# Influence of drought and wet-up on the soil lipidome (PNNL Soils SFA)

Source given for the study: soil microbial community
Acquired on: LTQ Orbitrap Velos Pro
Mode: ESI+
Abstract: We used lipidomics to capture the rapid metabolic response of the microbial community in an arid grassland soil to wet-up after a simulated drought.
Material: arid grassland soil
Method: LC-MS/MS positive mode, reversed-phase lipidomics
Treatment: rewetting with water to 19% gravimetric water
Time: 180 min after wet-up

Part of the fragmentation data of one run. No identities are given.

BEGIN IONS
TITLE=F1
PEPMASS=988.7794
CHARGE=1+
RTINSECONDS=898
971.0067 999
END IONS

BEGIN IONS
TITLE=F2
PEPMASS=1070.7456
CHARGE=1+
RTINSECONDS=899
647.3929 999
629.4858 427
1052.7893 306
611.4156 64
578.4312 54
905.8763 52
661.3719 40
887.8206 30
665.4198 28
643.5187 21
END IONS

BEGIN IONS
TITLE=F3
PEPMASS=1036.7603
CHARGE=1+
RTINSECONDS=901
627.4012 999
1018.7824 398
609.4211 372
905.6086 73
558.4353 70
591.4916 47
628.0270 33
887.7563 31
645.4505 26
1004.8250 24
723.6644 21
1000.7571 20
923.7179 20
END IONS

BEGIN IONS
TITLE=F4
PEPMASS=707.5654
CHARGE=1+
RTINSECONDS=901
594.5361 999
689.5662 230
576.4650 230
245.1236 210
358.2587 193
463.4088 154
593.9052 93
707.5679 72
227.0855 47
688.6007 41
481.3513 31
679.6597 27
639.4392 26
671.6178 25
199.1335 23
595.2278 22
690.5961 21
END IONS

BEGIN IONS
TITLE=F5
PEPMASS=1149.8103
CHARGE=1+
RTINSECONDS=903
1131.7991 999
627.4995 172
1132.7421 152
1131.0466 130
1105.8068 111
1080.8140 85
1113.8944 78
628.5027 75
1092.0482 72
567.7706 58
609.4800 57
753.0168 55
1114.7563 51
777.6069 48
1100.9352 46
891.6975 46
909.8831 43
440.0256 41
END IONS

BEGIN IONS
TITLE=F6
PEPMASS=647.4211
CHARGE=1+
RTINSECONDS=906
591.3591 999
647.4211 824
535.2963 562
479.2339 65
END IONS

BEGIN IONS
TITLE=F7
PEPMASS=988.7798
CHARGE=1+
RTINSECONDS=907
988.7773 999
143.0702 24
111.0438 8
115.0750 6
END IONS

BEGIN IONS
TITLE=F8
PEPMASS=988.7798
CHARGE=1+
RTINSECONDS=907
970.9272 999
END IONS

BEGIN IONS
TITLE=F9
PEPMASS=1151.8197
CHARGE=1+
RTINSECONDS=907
1151.8265 999
1133.8584 196
1115.8832 54
1119.6294 34
1108.0242 21
933.7505 21
735.6105 18
1082.5865 18
1083.7877 17
1091.9525 16
1038.6692 15
1053.7180 14
873.5823 13
1116.8750 12
753.4310 12
1093.8392 12
763.8370 11
771.1739 11
END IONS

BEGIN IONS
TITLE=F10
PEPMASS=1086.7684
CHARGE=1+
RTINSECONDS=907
662.4221 999
663.4203 710
1086.7671 642
1068.8275 600
661.3920 532
644.4335 221
645.4292 180
643.3757 157
676.5912 63
1068.1539 50
664.1031 45
1054.7269 37
1050.9097 35
690.5422 35
677.4831 32
921.7738 32
1058.8141 30
1056.6873 27
END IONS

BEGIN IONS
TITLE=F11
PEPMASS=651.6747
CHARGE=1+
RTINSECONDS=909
609.5552 999
591.5448 485
326.3412 348
436.4140 221
510.4866 185
439.4247 154
376.3933 118
481.4358 110
435.4306 98
595.3665 56
633.5620 28
422.3903 21
307.1523 21
135.1171 21
END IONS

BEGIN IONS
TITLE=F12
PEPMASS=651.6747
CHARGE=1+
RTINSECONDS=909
326.3326 999
633.5440 360
609.5988 175
510.5053 51
591.6528 50
615.5244 35
595.3967 33
634.6147 29
583.2991 27
481.4839 26
END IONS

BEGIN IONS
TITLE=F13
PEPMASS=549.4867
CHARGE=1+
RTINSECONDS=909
481.3366 999
531.4672 470
299.1923 214
251.1899 185
425.3804 117
341.2069 115
413.2679 109
530.6145 79
493.2775 77
475.4815 57
233.1866 54
357.1982 53
513.4556 51
465.4413 44
463.3947 41
479.4126 40
532.3278 36
207.2244 33
END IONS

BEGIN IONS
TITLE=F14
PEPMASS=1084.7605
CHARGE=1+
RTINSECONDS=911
661.3964 999
643.4431 187
1066.7842 172
675.4337 40
919.8044 23
679.4825 21
END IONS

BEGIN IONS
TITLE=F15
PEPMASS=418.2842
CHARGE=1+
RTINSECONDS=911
418.2826 999
400.3683 640
399.3896 361
152.9938 278
390.3948 197
362.2360 164
402.4080 110
193.0635 107
207.0985 80
153.9861 60
194.1227 60
376.4123 51
208.1244 48
377.3985 47
381.2036 47
389.4034 44
271.1912 42
132.0961 41
END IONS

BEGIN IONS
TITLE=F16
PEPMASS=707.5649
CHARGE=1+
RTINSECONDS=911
594.4959 999
689.6237 433
576.4589 189
245.1414 159
358.3039 130
463.3760 113
688.7608 100
639.3215 50
671.5981 45
227.1931 35
679.6066 35
605.4324 30
690.5557 29
481.3655 25
651.4588 22
566.5839 21
END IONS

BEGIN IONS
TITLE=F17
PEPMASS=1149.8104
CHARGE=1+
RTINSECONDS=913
1131.8145 999
1117.8672 187
1113.7966 114
905.5112 93
810.4145 87
483.4086 86
1104.0923 77
646.3934 73
1069.8860 71
659.3622 71
850.6364 65
1065.8871 63
399.0892 60
1033.0361 55
1114.8097 52
652.9647 47
657.4509 44
1108.0229 43
END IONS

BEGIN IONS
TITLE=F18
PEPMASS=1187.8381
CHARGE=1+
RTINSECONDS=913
1169.8899 999
1151.9893 179
1170.6793 162
1155.8846 147
1143.9014 95
1043.5127 57
1049.5712 55
1118.7699 48
1075.9993 44
1119.8088 44
1159.9800 43
1127.8895 43
909.5632 42
1129.6908 42
1042.7993 39
959.9462 38
605.5071 37
889.6432 35
END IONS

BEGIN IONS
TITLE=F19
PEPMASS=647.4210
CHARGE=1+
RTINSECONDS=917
591.4319 999
535.3690 176
629.5829 130
479.2921 93
628.5923 30
592.2772 29
423.2177 21
END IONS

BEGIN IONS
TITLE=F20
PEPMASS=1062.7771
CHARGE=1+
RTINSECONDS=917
627.3953 999
609.4118 410
1044.7687 336
931.7710 53
591.4434 41
558.5186 38
628.1130 30
645.4520 29
1045.6809 28
949.7098 25
913.7507 25
496.4343 20
END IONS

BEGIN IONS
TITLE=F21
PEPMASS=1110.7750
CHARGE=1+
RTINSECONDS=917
661.3672 999
1092.7854 291
643.3616 216
1052.7891 172
628.4261 121
629.5227 56
945.7695 43
1074.8239 41
625.3036 38
627.4551 35
662.1699 34
610.4871 29
1051.8469 28
675.4871 23
1041.6412 22
1093.7495 21
1082.9727 21
1050.9077 20
END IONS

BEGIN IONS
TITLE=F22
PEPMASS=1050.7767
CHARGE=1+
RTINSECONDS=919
627.4576 999
1032.7942 200
609.4612 174
1033.6108 48
919.8649 34
628.1707 27
1018.9713 25
901.8377 23
END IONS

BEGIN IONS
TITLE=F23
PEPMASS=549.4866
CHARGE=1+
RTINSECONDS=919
481.2718 999
531.4126 590
299.1978 278
251.1580 229
425.2621 130
413.2524 109
530.4996 107
341.2747 84
357.2551 69
233.1295 66
493.2271 63
475.3584 58
532.3885 56
137.1266 56
307.2751 53
513.4282 52
135.0194 51
479.4381 49
END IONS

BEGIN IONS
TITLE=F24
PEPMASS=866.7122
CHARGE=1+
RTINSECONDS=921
848.6997 999
849.5335 179
830.6463 91
831.8414 91
587.4058 84
493.4338 81
834.7252 75
808.6036 68
790.7487 66
787.2786 66
705.5479 60
812.6579 51
784.8191 49
588.3537 44
804.7348 42
810.5751 37
820.6769 37
620.7317 36
END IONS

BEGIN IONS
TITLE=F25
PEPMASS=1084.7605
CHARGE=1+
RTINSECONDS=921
675.4864 999
661.4904 802
657.3958 516
1066.8276 506
643.4141 219
1048.6510 62
919.7544 52
592.4114 38
606.5745 35
1041.0020 35
953.7063 33
901.7516 30
1067.6066 28
937.6235 28
806.5783 28
676.6442 27
693.4623 26
625.3914 25
END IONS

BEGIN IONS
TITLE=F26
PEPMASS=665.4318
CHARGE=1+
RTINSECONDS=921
647.4509 999
609.3818 334
591.4042 111
553.3560 28
401.3618 20
END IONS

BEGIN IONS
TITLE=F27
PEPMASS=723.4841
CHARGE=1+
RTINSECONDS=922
705.5916 999
704.6549 282
687.5878 122
706.5249 85
665.5851 44
411.3901 43
353.2552 38
429.4025 37
425.4136 32
655.4399 30
686.7730 26
647.4935 24
688.6726 24
662.7465 22
677.5347 20
END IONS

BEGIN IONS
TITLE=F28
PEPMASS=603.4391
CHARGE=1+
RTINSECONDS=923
535.4116 999
585.4787 287
467.2984 103
479.2800 88
411.2761 78
534.7873 70
409.2915 63
353.2930 46
533.4164 40
584.5294 38
517.3917 31
567.4969 27
547.4836 20
END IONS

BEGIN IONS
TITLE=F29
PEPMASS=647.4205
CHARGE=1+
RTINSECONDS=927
591.3617 999
629.5325 603
535.2759 588
479.2525 400
628.6882 170
605.6072 125
423.2502 98
611.4299 71
480.2775 66
536.3430 65
579.4905 60
379.2759 47
630.5605 36
592.4616 35
381.3573 29
492.5541 28
601.5230 27
589.4827 26
END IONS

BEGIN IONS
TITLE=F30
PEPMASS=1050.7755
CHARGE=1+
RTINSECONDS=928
627.4637 999
609.5527 210
1032.8853 161
919.8843 64
591.4333 43
1014.8558 40
837.1042 24
1033.6390 22
END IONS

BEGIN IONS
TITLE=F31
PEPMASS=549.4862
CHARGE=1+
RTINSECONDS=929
481.3049 999
299.2140 547
531.4730 503
425.2205 129
237.1436 109
341.2208 101
413.3522 100
251.1972 98
345.2907 78
503.3724 76
357.1925 73
493.3628 66
530.6425 64
475.4795 62
513.4622 62
532.5072 58
465.4618 49
219.2490 42
END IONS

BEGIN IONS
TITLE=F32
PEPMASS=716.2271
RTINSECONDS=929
355.0693 999
680.6173 619
662.6075 543
237.0788 469
341.0172 434
282.2787 351
698.6306 287
429.0876 261
353.3407 259
300.2892 243
281.0506 216
184.0730 215
359.0280 174
264.2677 122
371.1007 115
223.0634 103
299.0615 98
644.5967 94
END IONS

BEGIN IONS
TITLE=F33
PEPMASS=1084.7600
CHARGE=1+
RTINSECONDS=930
661.4163 999
643.4287 475
1066.8445 185
592.3257 42
625.4828 41
919.7526 39
647.4223 22
END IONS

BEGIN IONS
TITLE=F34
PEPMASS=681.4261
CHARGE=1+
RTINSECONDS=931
513.2394 999
569.3021 502
537.2758 345
591.3594 217
535.2964 217
481.2132 195
593.3385 135
647.4213 129
457.1770 128
495.2680 101
639.5663 93
625.3645 88
381.3835 76
479.2340 63
439.2029 56
645.6295 52
237.0789 22
364.3574 21
END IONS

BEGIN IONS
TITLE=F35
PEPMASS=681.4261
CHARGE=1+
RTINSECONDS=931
625.3766 999
569.3401 159
663.6009 117
647.4725 114
662.6618 38
591.4190 31
626.2894 29
645.6864 26
END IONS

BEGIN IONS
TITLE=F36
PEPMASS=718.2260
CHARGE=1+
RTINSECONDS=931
669.1544 999
431.0790 715
683.1464 695
699.6592 488
447.1317 385
700.6164 350
429.0964 344
430.1428 248
668.1382 190
445.1248 180
373.0690 171
681.7036 170
357.1277 157
371.0778 142
653.1263 142
446.1526 135
355.0626 103
372.0778 90
END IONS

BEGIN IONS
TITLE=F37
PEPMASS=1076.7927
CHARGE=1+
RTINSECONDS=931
627.3871 999
1058.8041 351
609.4617 223
1040.8978 48
1059.5298 33
656.6357 27
946.0265 24
655.6495 24
771.0992 21
END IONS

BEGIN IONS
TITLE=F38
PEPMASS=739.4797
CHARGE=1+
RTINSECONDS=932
721.6407 999
720.6625 655
681.6850 396
703.5733 165
693.5862 150
722.5913 112
707.5516 106
694.6769 102
702.6236 71
681.0495 44
679.7416 39
411.3745 38
483.3673 31
704.6113 29
683.3945 27
413.4364 27
685.4957 26
706.8166 25
END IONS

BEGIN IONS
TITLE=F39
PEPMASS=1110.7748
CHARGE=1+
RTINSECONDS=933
661.3774 999
643.4258 435
1092.7792 252
675.3896 63
592.3884 59
625.3502 48
945.6786 45
657.4901 36
679.4886 24
1052.8881 21
927.6303 20
END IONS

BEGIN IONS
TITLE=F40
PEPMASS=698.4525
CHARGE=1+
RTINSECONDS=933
680.6855 999
681.5090 572
679.6609 255
662.6347 169
649.5316 151
557.3793 46
661.6389 35
663.5371 29
631.6105 22
END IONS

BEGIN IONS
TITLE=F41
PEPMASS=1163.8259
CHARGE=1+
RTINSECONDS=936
1145.8263 999
1127.9677 156
1147.0361 116
1131.8713 77
839.2860 73
1037.8650 56
1093.7406 46
776.5307 40
1087.8292 40
1118.2144 39
881.0956 37
1081.7964 35
1047.6233 34
277.2512 34
1100.8530 33
1115.0255 32
778.4214 32
504.4332 31
END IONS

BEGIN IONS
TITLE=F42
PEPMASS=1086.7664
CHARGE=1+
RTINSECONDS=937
662.4357 999
663.5029 636
1068.7559 568
644.3762 376
661.4037 373
645.3657 266
643.4690 147
1018.7366 60
626.4955 57
921.7687 48
1054.7043 44
592.4728 36
1050.8029 35
627.3898 35
648.5261 32
593.4048 30
1068.0103 29
649.4041 28
END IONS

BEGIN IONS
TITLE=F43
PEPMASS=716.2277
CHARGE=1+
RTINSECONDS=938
355.0693 999
184.0730 638
237.0788 554
341.0171 475
281.0507 286
359.0275 231
429.0876 177
266.9990 156
223.0631 138
285.0092 130
299.0610 110
149.0444 83
147.0655 63
221.0841 50
207.0330 49
371.1012 42
225.0434 35
697.6179 27
END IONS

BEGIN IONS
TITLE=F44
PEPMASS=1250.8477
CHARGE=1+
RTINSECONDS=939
1232.8540 999
1214.9380 250
1233.8466 162
837.5984 120
1164.9259 112
1218.8812 106
1216.1249 90
1206.9982 71
1151.7739 60
759.1492 54
954.8766 54
1101.7760 50
1160.9193 47
1089.9697 47
827.4465 45
1205.7767 45
941.2979 45
1241.3723 44
END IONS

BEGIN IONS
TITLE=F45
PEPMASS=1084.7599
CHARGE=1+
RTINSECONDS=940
661.4033 999
643.3931 391
1066.8494 241
919.7880 61
592.3650 43
647.4064 40
625.4415 37
679.5344 24
END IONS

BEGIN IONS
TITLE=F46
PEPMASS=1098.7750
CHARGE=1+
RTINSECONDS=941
661.4562 999
1080.8221 392
689.5700 281
643.4485 150
671.5999 88
675.4714 63
985.8757 62
1062.8522 61
1054.8494 53
649.2334 49
933.7762 44
1066.7051 39
967.7903 31
1081.9655 28
670.9674 23
804.6451 21
END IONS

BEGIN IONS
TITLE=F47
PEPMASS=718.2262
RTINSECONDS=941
184.0728 999
355.0686 498
357.0656 368
237.0784 346
356.0698 251
164.0925 235
341.0179 198
343.0137 189
431.0865 153
185.0763 113
342.0196 101
429.0834 72
411.3524 69
371.1066 65
223.0628 61
239.0772 59
253.9037 57
458.7726 57
END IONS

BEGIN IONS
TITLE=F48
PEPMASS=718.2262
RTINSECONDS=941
699.5717 999
700.5988 908
669.0783 792
683.0083 545
431.0352 530
447.0787 225
429.0598 204
681.5537 193
430.0782 174
373.1403 147
445.1328 140
371.1224 111
356.9919 111
653.2567 98
446.0793 96
667.7081 89
577.4897 75
356.0677 64
END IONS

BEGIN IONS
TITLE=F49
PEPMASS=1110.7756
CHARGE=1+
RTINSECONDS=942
661.4080 999
643.3650 473
1092.7617 295
625.4753 68
592.3594 54
675.3470 39
679.3278 27
662.2884 27
927.7381 24
END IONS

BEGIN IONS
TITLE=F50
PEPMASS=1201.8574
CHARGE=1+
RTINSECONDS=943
1184.0529 999
1084.8922 271
1165.8191 152
1056.9181 138
1183.3417 135
1143.9421 112
1152.5966 101
1134.1852 93
1185.0178 88
1169.8154 80
1158.0747 80
649.3595 68
1115.7136 65
985.5780 63
907.7274 62
836.7634 60
1155.9467 55
1147.7955 53
END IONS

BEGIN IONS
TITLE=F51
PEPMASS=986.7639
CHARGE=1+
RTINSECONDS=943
968.8585 999
969.8455 276
967.8505 222
END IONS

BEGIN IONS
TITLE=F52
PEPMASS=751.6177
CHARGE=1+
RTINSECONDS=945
647.6353 999
733.5759 485
709.6763 470
665.6316 428
629.6423 195
605.6466 98
691.6730 50
633.6165 30
734.4208 26
651.6471 20
END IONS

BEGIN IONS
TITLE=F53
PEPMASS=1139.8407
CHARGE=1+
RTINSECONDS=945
1121.9583 999
643.4358 265
644.4555 240
854.8130 214
661.2712 195
662.4147 135
1107.8267 116
1104.0194 109
1122.8898 83
994.8113 79
861.5364 79
625.5037 74
843.3936 73
837.3733 70
811.6609 69
1081.7198 67
1075.9207 64
974.9039 62
END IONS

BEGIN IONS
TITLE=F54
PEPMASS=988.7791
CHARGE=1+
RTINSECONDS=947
988.7772 999
143.0701 27
111.0438 7
115.0750 6
END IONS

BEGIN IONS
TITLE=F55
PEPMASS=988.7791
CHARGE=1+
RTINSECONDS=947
970.9517 999
END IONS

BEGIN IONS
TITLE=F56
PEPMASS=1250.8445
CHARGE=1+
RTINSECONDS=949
1232.9839 999
1233.9728 196
1164.9910 143
837.4904 112
1215.0621 105
1076.9911 48
680.5842 47
1204.4662 46
851.5615 44
1100.0320 42
1206.8040 42
1232.3157 41
1090.6948 41
972.5258 34
1159.5144 33
1192.9185 32
493.3290 32
1132.9506 31
END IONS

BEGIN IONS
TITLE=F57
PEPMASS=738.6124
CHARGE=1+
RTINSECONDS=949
720.6328 999
719.7889 198
680.6310 77
702.6600 70
721.6091 66
679.6634 46
703.6508 39
701.7979 22
END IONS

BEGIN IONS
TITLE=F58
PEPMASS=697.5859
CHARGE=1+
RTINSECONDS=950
648.5797 999
679.6047 206
630.5557 131
250.1301 111
566.6123 97
680.5521 83
498.4999 66
592.5022 45
661.5721 41
678.7018 33
252.1406 33
430.3154 29
444.4692 28
552.4571 26
540.5009 26
524.4782 26
496.4018 25
512.4551 25
END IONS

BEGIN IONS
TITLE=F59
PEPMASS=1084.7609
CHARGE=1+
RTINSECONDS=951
661.4261 999
643.4051 402
1066.7563 175
1084.7542 46
592.4688 40
625.5052 37
919.7699 33
633.3748 27
615.3815 24
END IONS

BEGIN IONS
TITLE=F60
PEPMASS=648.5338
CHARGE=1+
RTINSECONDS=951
630.5161 999
507.4961 359
592.3759 221
606.5403 175
250.2252 136
484.4238 75
538.4454 75
498.5153 71
631.4639 71
470.4085 65
524.4937 61
421.4093 55
566.4753 50
458.4638 49
578.5856 48
482.4408 46
252.1374 46
612.6251 45
END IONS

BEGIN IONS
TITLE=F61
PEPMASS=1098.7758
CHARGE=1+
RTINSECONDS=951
661.4561 999
675.5134 823
1080.8390 782
689.5702 275
643.4122 172
1062.8690 161
671.5350 155
657.4805 128
688.5558 86
634.5237 85
616.4517 79
1081.7661 74
615.4863 74
766.9700 70
1052.8691 62
1054.6960 62
898.8381 61
1066.8545 61
END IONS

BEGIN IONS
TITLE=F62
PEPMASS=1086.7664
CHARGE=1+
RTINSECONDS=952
662.4131 999
663.4146 794
1068.7959 460
661.4163 445
644.4540 435
645.4344 336
643.4201 213
921.7252 52
626.4842 38
593.4564 33
594.4315 30
625.4059 29
680.4149 28
1042.7112 27
903.7281 26
664.5075 20
END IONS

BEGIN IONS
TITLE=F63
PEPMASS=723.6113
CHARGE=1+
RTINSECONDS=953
705.6293 999
704.8217 139
723.6011 130
687.6358 75
665.6339 54
706.5797 52
337.3365 31
369.2638 27
661.7684 25
351.2875 21
END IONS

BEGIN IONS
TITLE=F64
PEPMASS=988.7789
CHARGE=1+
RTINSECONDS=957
988.7767 999
143.0701 20
END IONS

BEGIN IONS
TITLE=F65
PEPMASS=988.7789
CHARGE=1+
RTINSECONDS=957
970.8584 999
END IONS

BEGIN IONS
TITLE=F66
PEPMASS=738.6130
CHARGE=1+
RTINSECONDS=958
720.6696 999
719.6771 235
721.7075 113
703.6479 76
702.8343 72
702.1154 62
679.8126 49
680.6125 35
633.2276 34
412.4155 34
670.5364 31
706.7253 30
597.6213 27
380.3958 27
566.7678 26
481.4337 25
607.2717 24
549.5514 24
END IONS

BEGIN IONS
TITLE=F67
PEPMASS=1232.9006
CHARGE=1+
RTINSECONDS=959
1232.8972 999
1231.8961 681
1232.4316 7
1232.3070 6
1233.3456 6
END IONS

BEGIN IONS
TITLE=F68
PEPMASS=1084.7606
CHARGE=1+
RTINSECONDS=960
661.4413 999
643.3928 437
1066.8539 161
625.3498 47
592.4734 46
919.7907 35
END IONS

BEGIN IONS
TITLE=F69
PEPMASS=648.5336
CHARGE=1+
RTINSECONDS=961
630.5406 999
592.4084 528
250.1328 195
507.4634 174
606.4778 132
377.3007 105
552.4560 103
470.4210 85
524.5060 85
498.3933 82
430.3263 80
412.2227 79
252.1095 77
538.5358 75
296.1844 72
444.4264 65
484.4842 63
512.4354 62
END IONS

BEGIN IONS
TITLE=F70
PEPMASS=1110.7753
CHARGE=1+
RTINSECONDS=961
604.5055 999
519.4174 622
643.3793 559
1092.7561 383
296.1960 353
632.4918 348
102.0848 346
625.3670 340
98.0946 331
906.4620 320
230.2709 307
860.5186 300
386.4231 295
334.7805 293
601.6070 285
791.3939 273
966.1591 267
112.8678 265
END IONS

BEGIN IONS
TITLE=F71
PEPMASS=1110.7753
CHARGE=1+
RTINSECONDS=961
661.4238 999
643.4614 490
1092.8188 194
625.4691 64
945.8082 40
662.1388 39
592.5219 35
675.4498 25
927.8417 21
END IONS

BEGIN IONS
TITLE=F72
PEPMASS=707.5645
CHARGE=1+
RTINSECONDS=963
594.4727 999
608.5676 521
689.6121 288
231.1232 161
477.4437 143
576.4530 130
633.6087 127
344.2592 111
665.6210 107
590.5306 91
647.5736 90
607.9201 89
688.8129 61
679.7648 43
495.4405 36
615.5718 24
639.3124 22
595.2591 21
END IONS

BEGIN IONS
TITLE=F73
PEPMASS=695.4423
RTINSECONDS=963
647.4858 999
639.4431 489
677.5998 157
621.4652 68
583.3641 61
676.7617 60
565.3572 31
END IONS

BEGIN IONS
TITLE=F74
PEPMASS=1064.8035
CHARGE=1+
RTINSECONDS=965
1046.7633 999
641.5145 810
627.4810 567
1047.6649 254
623.5627 182
1036.9319 117
640.5052 116
1020.8868 104
1032.8372 103
996.7806 81
1006.7607 79
609.4055 76
510.2723 70
786.7005 70
940.7097 64
622.3445 61
982.8302 59
926.5220 56
END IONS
